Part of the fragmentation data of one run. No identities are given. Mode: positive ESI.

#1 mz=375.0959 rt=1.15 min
s (over 30%):
127.0397
m (5 to 30%):
163.0410, 151.0421, 163.0166, 168.9579, 129.0635, 193.0807, 241.0325, 216.0053, 216.9723, 156.0433, 195.0120, 105.0330, 184.0691, 336.8801, 356.8961, 192.1048, 231.0488

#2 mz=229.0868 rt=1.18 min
s (over 30%):
229.0886
m (5 to 30%):
175.0409, 150.9936, 183.0791, 214.0646, 186.9597, 187.0367, 105.0330
w (up to 5%):
162.0206, 209.0956, 213.0535, 140.0224, 130.0744, 187.9648, 202.0606, 203.0288, 116.9860, 153.0717

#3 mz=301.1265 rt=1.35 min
s (over 30%):
301.1279
m (5 to 30%):
299.0904, 259.0926, 231.0346, 139.9894, 280.0690, 112.0286, 155.0672, 203.0786, 86.0955, 116.0770, 192.9285, 270.2912, 289.1484, 115.0384, 191.0606, 164.9881, 175.0348

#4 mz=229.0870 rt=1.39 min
s (over 30%):
229.0881
m (5 to 30%):
198.0506, 175.0391, 187.0398, 214.0638, 218.0863, 186.9646, 213.0555
w (up to 5%):
219.0233, 168.0087, 209.9808, 201.0612, 211.0882, 90.0564, 187.9612, 158.0680, 173.0580, 205.0765

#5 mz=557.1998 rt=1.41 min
s (over 30%):
205.0985, 188.0714, 555.1336
m (5 to 30%):
206.1033, 146.0598, 189.0751
w (up to 5%):
393.0819, 144.0822

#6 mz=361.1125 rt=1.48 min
s (over 30%):
361.1159, 105.0338
m (5 to 30%):
127.0411, 359.1822, 115.0370, 190.0704, 85.0268, 151.0372, 317.1097, 163.0759, 340.0746, 198.0725, 187.1069, 335.1131, 315.0484, 147.0319, 156.9580, 351.0286

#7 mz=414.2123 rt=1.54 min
s (over 30%):
414.2148, 174.0782, 412.1514, 152.1040
m (5 to 30%):
136.0630, 412.0938, 177.0553, 121.0632, 396.2112, 130.0861, 162.0549, 127.0378, 234.0555, 237.0321, 411.9987, 280.0857, 388.9028, 368.1102

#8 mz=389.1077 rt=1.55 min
s (over 30%):
177.0559
m (5 to 30%):
387.1304, 145.0287, 178.0604, 289.0542, 127.0373, 231.0686, 117.0357
w (up to 5%):
165.0571, 249.0668, 343.1361, 129.0198, 179.0628

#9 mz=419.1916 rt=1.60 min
s (over 30%):
417.1460, 177.0556, 121.0648, 105.0350, 145.0312, 227.0909, 221.1230, 239.1282, 171.0644
m (5 to 30%):
127.0370, 139.0386, 99.0442, 417.2110, 417.1861, 107.0525, 209.0805, 203.1043, 109.1034

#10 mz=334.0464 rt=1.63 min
s (over 30%):
105.0337, 149.0620, 297.0616, 172.1332
m (5 to 30%):
154.1230, 171.1390, 285.0160, 315.0710, 188.0740, 146.0614, 177.0128, 123.0463, 332.1014, 309.0193, 299.1082, 97.0701, 197.0704, 111.0121

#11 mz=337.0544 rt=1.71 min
s (over 30%):
337.0536
m (5 to 30%):
231.0514, 295.0685, 215.0163
w (up to 5%):
304.0786, 318.1086, 286.0709, 243.1144, 127.0409, 144.9951, 142.0854, 327.1053, 195.0661, 321.1783, 97.0230, 182.0799, 212.9969, 216.0202

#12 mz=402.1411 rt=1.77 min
s (over 30%):
177.0556, 136.0393, 298.0917, 154.0512
m (5 to 30%):
145.0302, 280.0811, 402.1368, 85.0256, 99.0462, 222.1136, 281.0928, 177.0128, 149.0613, 173.0844, 155.0540, 156.0869, 194.0541, 285.0864

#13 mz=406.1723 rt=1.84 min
s (over 30%):
284.1152, 140.0706, 302.1258, 112.0759
m (5 to 30%):
127.0391, 404.1248, 158.0813, 228.1080, 141.0746, 285.1071, 207.1414, 113.0814, 116.0736, 235.0807, 157.1224, 162.0540, 243.1636, 161.1323

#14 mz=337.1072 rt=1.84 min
s (over 30%):
337.1081, 176.0749
m (5 to 30%):
266.0443, 146.9966, 323.1103, 147.0432, 315.2050, 317.0614, 260.1135, 319.0470, 161.0185, 135.0844, 230.0439, 291.0704, 305.0843, 229.0911, 286.0178, 177.0327

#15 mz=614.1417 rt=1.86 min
s (over 30%):
614.1425, 599.1402, 595.1663, 429.0511, 325.0740, 337.0743, 577.1583, 531.0813, 457.1169, 471.0584, 497.1079
m (5 to 30%):
399.0405, 441.0471, 421.0967, 479.0950, 600.1484, 379.0846, 411.0399

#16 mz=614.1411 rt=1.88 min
s (over 30%):
614.1378, 497.1064, 599.1337, 595.1722, 411.0411, 325.0673, 531.0876, 509.0995, 337.0709, 429.0450, 581.1269, 427.1041, 367.0828
m (5 to 30%):
611.2198, 577.1571, 161.1332, 223.1379, 527.1149

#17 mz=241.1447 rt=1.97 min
s (over 30%):
230.0835, 121.0659, 149.0603, 125.0558
m (5 to 30%):
230.0535, 221.0818, 98.9768, 85.0293, 82.0742, 223.1317, 81.0688, 222.0518, 105.0352, 207.0339, 233.0447, 146.0285, 151.0191, 153.0606

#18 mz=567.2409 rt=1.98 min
s (over 30%):
567.2440, 481.2068
m (5 to 30%):
439.1859, 259.1218, 482.2102, 302.1246, 260.1182, 440.1927
w (up to 5%):
284.1133, 257.1064, 525.2139, 121.1003, 337.1028, 227.1658, 565.1590, 177.0569, 463.1915, 132.0479

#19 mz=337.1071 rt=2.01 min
s (over 30%):
337.1061
m (5 to 30%):
317.1194, 327.0431, 273.0855, 326.0474, 304.9307, 295.0434, 316.3164, 177.0704, 146.9978, 308.0462, 301.0951, 196.1074, 208.0570, 320.9986, 240.0390, 87.0444, 264.0468

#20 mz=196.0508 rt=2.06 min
s (over 30%):
196.0511, 174.9762
m (5 to 30%):
107.0535, 187.0493, 170.0057, 172.9571, 81.0712, 169.0354, 156.0297, 116.9667, 184.0426, 170.0310, 158.9791, 191.0180, 97.0238, 139.0582, 151.1006, 171.9514

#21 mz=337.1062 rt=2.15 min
s (over 30%):
337.1075, 127.0398, 91.0536
m (5 to 30%):
231.0507, 335.1085, 81.0342, 252.0941, 85.0305, 298.1003, 318.1161, 306.1096, 128.0408, 269.0129, 209.0883, 126.0982, 187.0684, 105.0202, 178.0825

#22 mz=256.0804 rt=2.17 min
s (over 30%):
207.1409, 177.0089, 158.9983, 191.0235, 219.0211, 189.1285, 208.1406, 173.0124, 147.1157
m (5 to 30%):
209.0346, 105.0714, 148.1219, 225.0802, 201.0099, 243.0900, 98.9721, 107.0929, 128.9849

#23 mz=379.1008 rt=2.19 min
s (over 30%):
379.1022
m (5 to 30%):
219.0259, 131.0842, 335.1080, 237.1166, 120.0812, 209.9512, 220.1093, 313.1473, 237.0319, 293.1086, 296.0779, 328.0862, 335.0733, 97.0287, 260.0315, 321.1060, 313.0781

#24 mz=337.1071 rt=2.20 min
s (over 30%):
337.1038
m (5 to 30%):
326.0676, 91.0532, 266.0438, 103.0414, 335.1798, 185.0829, 294.8993, 275.0526, 232.9924, 294.1038, 215.1018, 233.0318, 250.0413, 241.0616, 251.9410, 209.0297, 245.0424

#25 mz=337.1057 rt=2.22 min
s (over 30%):
337.1055
m (5 to 30%):
295.1139, 326.0735, 207.0613, 324.0556, 177.0583, 266.0441, 327.0740, 127.1070, 335.1275, 147.0792, 201.0052, 313.0864, 317.1201, 319.1117, 209.0849, 236.0416, 87.0071

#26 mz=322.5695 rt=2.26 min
s (over 30%):
320.0690, 311.0634, 245.0411
m (5 to 30%):
313.0780, 249.0320, 244.9951, 291.0886, 306.8592, 257.0385, 284.0676, 303.3308, 209.0248, 225.0525, 249.7991, 282.0766, 282.7413, 295.0467, 308.0690

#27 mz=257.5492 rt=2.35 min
s (over 30%):
252.9543, 229.0526, 246.0379, 221.0181, 107.0858, 158.9930
m (5 to 30%):
227.0690, 225.9708, 157.0971, 198.9196, 207.1377, 202.0554, 194.9369, 203.0317, 228.9567, 241.0326, 213.0524, 217.0544

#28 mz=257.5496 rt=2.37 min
s (over 30%):
252.9482, 234.9512, 98.9779, 177.0098, 195.0209, 214.1163, 116.0094, 179.2139, 216.9344, 166.0352, 212.0848, 177.0569, 127.0389, 185.0181, 243.0141, 180.0885, 189.1311, 214.0731

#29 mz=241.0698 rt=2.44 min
s (over 30%):
241.0711, 229.0383
m (5 to 30%):
181.0484, 227.0248, 220.0301, 153.0594, 197.0133
w (up to 5%):
121.0283, 230.0389, 179.0000, 209.0110, 159.0667, 221.0419, 195.0415, 193.0233, 160.9911, 177.0359, 207.0356

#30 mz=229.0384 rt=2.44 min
s (over 30%):
175.0405, 97.0285, 229.0375, 145.0549, 109.0285, 220.0222, 214.0677, 127.0391, 159.0440, 189.9880, 204.9717, 213.0572, 157.0216, 201.0917, 195.0083, 186.0287, 177.0407, 193.0259

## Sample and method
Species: Citrus sinensis
Instrument: maXis 4G
Study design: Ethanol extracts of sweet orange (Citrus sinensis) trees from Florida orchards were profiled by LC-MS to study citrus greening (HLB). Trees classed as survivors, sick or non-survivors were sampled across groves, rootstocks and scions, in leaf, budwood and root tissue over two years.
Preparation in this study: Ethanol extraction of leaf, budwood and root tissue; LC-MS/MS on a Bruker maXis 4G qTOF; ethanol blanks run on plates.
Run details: health: Survivor; genotype: rootstock Swingle; strain: Hamlin scion; setting: orchard grove; disease rating: 1; extract: ethanol; material: Leaf
Data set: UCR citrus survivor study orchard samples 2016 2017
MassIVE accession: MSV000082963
